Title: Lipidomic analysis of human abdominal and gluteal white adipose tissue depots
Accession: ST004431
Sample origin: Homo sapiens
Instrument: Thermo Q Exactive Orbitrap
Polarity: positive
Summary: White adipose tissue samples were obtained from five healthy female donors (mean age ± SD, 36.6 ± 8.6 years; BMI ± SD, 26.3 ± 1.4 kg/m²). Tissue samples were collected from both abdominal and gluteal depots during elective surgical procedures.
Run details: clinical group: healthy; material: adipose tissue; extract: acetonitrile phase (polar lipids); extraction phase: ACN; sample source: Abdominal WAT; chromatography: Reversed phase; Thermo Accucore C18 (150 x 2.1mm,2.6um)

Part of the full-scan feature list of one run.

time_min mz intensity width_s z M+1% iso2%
12.48 610.542 1.4e6 11 1 39 -
12.48 796.586 1.2e6 14 1 49 14
12.48 436.343 1.1e6 353 1 29 -
12.52 728.560 2.0e7 14 1 47 12
12.52 785.654 4.3e6 19 1 51 13
12.52 750.542 3.7e6 14 1 48 -
12.52 772.523 1.6e6 14 1 47 -
12.52 605.477 6.2e5 24 1 35 -
12.57 939.764 6.5e5 11 1 75 -
12.61 811.669 1.2e7 22 1 52 15
12.61 833.652 1.7e6 22 1 50 16
12.61 716.561 8.3e5 16 - - -
12.70 788.618 7.7e7 19 1 49 13
12.70 810.600 9.9e6 19 1 49 -
12.70 942.696 1.4e6 14 1 69 24
12.70 878.587 1.3e6 19 1 47 16
12.84 762.603 9.4e6 22 1 46 11
12.84 754.577 2.9e6 16 1 47 14
12.93 759.640 1.5e7 16 1 46 12
12.93 781.622 2.1e6 16 1 52 11
12.93 785.588 1.5e6 19 - - -
12.97 746.572 1.0e7 13 1 46 12
12.97 768.554 1.9e6 13 1 44 11
12.97 807.637 1.4e6 19 1 48 13
12.97 790.535 7.9e5 13 1 46 -
12.97 716.561 7.1e5 16 1 61 -
13.02 785.655 1.0e7 22 1 51 14
13.02 918.697 7.6e5 13 1 56 -
13.15 758.224 6.3e6 14 1 75 57
13.15 548.505 4.7e6 13 1 38 8
13.15 569.435 2.9e6 16 1 38 9
13.15 553.461 9.3e5 16 1 39 -
13.15 576.537 8.3e5 16 1 37 -
13.20 780.592 3.1e6 14 1 47 10
13.47 772.623 4.1e6 25 1 50 -
13.52 565.568 1.2e7 14 1 39 7
13.52 587.550 7.7e6 14 1 40 8
13.52 610.626 1.9e6 14 1 41 11
13.61 972.737 7.0e5 14 1 62 -
13.66 617.513 1.5e6 13 1 39 -
13.66 780.591 1.1e6 13 1 47 -
13.66 612.558 8.1e5 13 1 40 -
13.70 730.576 7.6e6 14 1 46 12
13.70 773.655 3.4e6 22 1 39 -
13.70 752.558 1.6e6 16 1 47 10
13.70 774.541 7.9e5 14 1 50 -
13.74 698.257 9.3e6 13 1 70 51
13.74 799.671 4.0e6 24 1 50 14
13.84 774.637 1.3e6 24 1 59 15
13.93 813.686 3.6e7 21 1 53 15
13.93 835.668 4.5e6 19 1 52 15
13.93 748.623 8.6e5 24 1 51 17
13.93 903.656 6.7e5 19 1 51 -
14.10 970.728 9.3e5 13 1 62 26
14.19 816.649 6.3e5 29 1 55 16
14.28 827.702 1.0e6 40 1 51 12
14.33 832.241 2.7e6 13 1 81 69
14.41 787.670 3.5e7 19 1 50 13
14.41 647.460 2.1e7 13 1 47 11
14.41 809.652 4.8e6 16 1 50 14
14.41 877.640 7.1e5 19 1 48 12
14.41 429.241 6.4e5 929 1 29 -
14.90 772.276 5.6e6 13 1 75 58
15.08 593.600 3.4e6 14 1 40 10
15.08 615.581 2.2e6 14 1 43 10
15.13 801.686 8.8e6 24 1 50 13
15.13 823.668 9.3e5 22 1 49 16
15.31 906.262 9.9e5 11 1 84 78
15.81 815.702 1.6e7 24 1 54 14
15.81 837.684 1.9e6 22 1 52 15
15.94 846.294 3.5e6 13 1 81 68
16.89 920.313 2.4e6 13 1 92 79
17.20 721.579 1.1e6 16 1 46 12
17.20 699.597 9.9e5 16 1 50 12
17.69 994.332 1.6e6 14 1 90 88
18.45 1068.351 9.0e5 13 1 96 95
18.62 818.725 1.2e6 19 1 56 18
18.62 766.694 1.0e6 19 1 57 16
18.62 823.680 1.0e6 19 1 55 17
18.62 771.649 8.8e5 19 1 58 16
18.71 797.665 9.4e5 27 1 53 17
18.76 792.709 1.1e6 29 1 52 18
19.64 820.740 2.7e6 29 1 55 20
19.64 825.696 2.1e6 29 1 57 -
19.73 846.756 4.2e6 16 1 56 20
19.73 851.711 3.1e6 16 1 56 18
19.73 794.725 2.8e6 16 1 53 15
19.73 799.680 2.2e6 16 1 49 17
19.73 898.787 2.1e6 19 1 63 22
19.73 903.742 1.6e6 19 1 60 19
19.73 705.584 1.5e6 16 1 44 12
19.73 700.629 9.0e5 16 1 44 11
19.86 877.727 2.3e6 21 1 59 20
19.91 872.772 2.9e6 21 1 58 22
19.91 768.709 9.8e5 13 1 54 16
19.91 773.664 7.4e5 13 1 50 -
20.66 900.803 6.2e6 13 1 64 21
20.66 905.758 4.5e6 13 1 64 21
20.66 921.732 8.7e5 13 1 58 28
20.71 848.772 8.5e6 16 1 60 19
20.71 853.727 6.1e6 16 1 62 17
20.71 869.700 9.5e5 16 1 67 25
20.84 874.787 1.4e7 13 1 61 21
20.84 879.742 9.3e6 16 1 60 20
20.84 822.756 6.3e6 13 1 56 18
20.84 895.716 1.7e6 16 1 58 25
20.89 827.711 4.2e6 16 1 57 18
20.89 843.685 6.6e5 16 1 59 22
20.93 735.540 9.6e5 16 1 48 14
21.07 796.741 1.5e6 14 1 53 14
21.07 801.696 1.2e6 14 1 53 14
21.25 862.788 6.4e5 16 1 61 16
21.61 902.819 6.5e6 16 1 64 21
21.61 907.774 5.1e6 13 1 61 20
21.61 923.748 8.4e5 13 1 67 26
21.74 876.803 1.9e7 13 1 61 20
21.74 881.758 1.2e7 13 1 61 19
21.79 897.732 1.9e6 13 1 64 25
21.96 850.788 6.1e6 16 1 59 18
21.96 855.743 4.9e6 16 1 59 18
21.96 871.716 7.2e5 16 1 54 23
22.18 824.772 1.1e6 19 1 57 16
22.18 829.727 8.4e5 13 1 56 20
22.80 904.835 1.9e6 16 1 64 20
22.80 909.790 1.7e6 16 1 61 19
22.98 878.819 1.7e6 13 1 60 19
22.98 883.774 1.5e6 13 1 56 19
27.37 548.505 6.3e5 478 - - -
27.55 369.126 6.8e5 841 - - -
27.64 327.009 1.2e6 801 - - -
27.64 327.079 1.2e6 844 - - -
27.95 418.244 1.1e6 967 - - -
28.12 329.006 1.2e6 780 - - -
28.30 313.144 1.0e6 891 - - -
28.57 279.160 1.2e6 833 - - -
29.45 446.276 1.1e6 1266 - - -
31.84 414.271 2.0e6 1183 - - -
32.15 413.267 7.5e6 1180 - - -
32.19 335.126 1.5e6 891 - - -
32.28 420.886 1.7e6 300 - - -
32.33 352.898 1.1e6 587 - - -
32.37 488.874 1.3e6 276 1 8 -
32.37 393.299 8.7e5 1204 1 28 -
32.42 395.364 7.9e5 1158 - - -
32.42 441.299 6.7e5 772 1 34 -
32.42 312.363 6.4e5 1311 1 25 -
32.55 301.142 2.0e6 1007 1 19 -
32.55 556.861 1.2e6 239 - - -
32.55 624.849 1.0e6 212 1 11 33
32.59 304.300 1.5e6 673 1 25 -
32.59 692.836 8.9e5 202 1 14 33
32.59 447.905 8.7e5 183 - - -
32.59 270.978 8.4e5 112 - - -
32.59 760.824 7.9e5 162 1 15 34
32.59 515.893 7.2e5 141 - - -
32.59 828.811 6.7e5 112 - - -
32.59 451.231 6.4e5 215 1 25 -
32.59 423.200 6.2e5 303 1 29 -
32.59 583.880 6.1e5 90 - - -
32.64 430.915 2.4e7 11 1 7 2
32.64 498.902 1.7e7 11 1 8 3
32.64 362.927 1.7e7 11 1 6 2
32.64 566.890 1.4e7 11 1 8 3
32.64 634.877 1.1e7 11 1 10 4
32.64 702.865 9.6e6 11 1 12 4
32.64 770.852 7.7e6 11 1 12 4
32.64 838.839 6.3e6 11 1 12 4
32.64 906.827 4.8e6 11 1 16 -
32.64 974.815 3.9e6 11 1 13 -
32.64 294.939 2.9e6 11 - - -
32.64 1042.802 2.5e6 11 1 18 -
32.64 1110.790 1.7e6 11 1 20 -
32.64 804.846 1.7e6 11 - - -
32.64 736.858 1.4e6 11 - - -
32.64 1178.778 1.3e6 11 1 18 -
32.64 872.833 1.2e6 11 - - -
32.64 940.821 1.0e6 11 - - -
32.64 256.962 9.3e5 13 - - -
32.64 668.871 8.5e5 11 - - -
32.64 1008.809 7.6e5 8 - - -
32.64 273.168 7.1e5 21 - - -
32.68 300.896 1.3e6 19 - - -
32.68 446.889 1.2e6 11 - - -
32.68 368.884 1.0e6 19 - - -
32.68 378.901 8.8e5 11 - - -
32.68 514.876 8.4e5 11 - - -
32.68 582.864 6.6e5 11 - - -
32.73 436.871 9.6e5 19 - - -
32.73 504.859 8.6e5 19 - - -
32.73 572.847 6.6e5 16 - - -
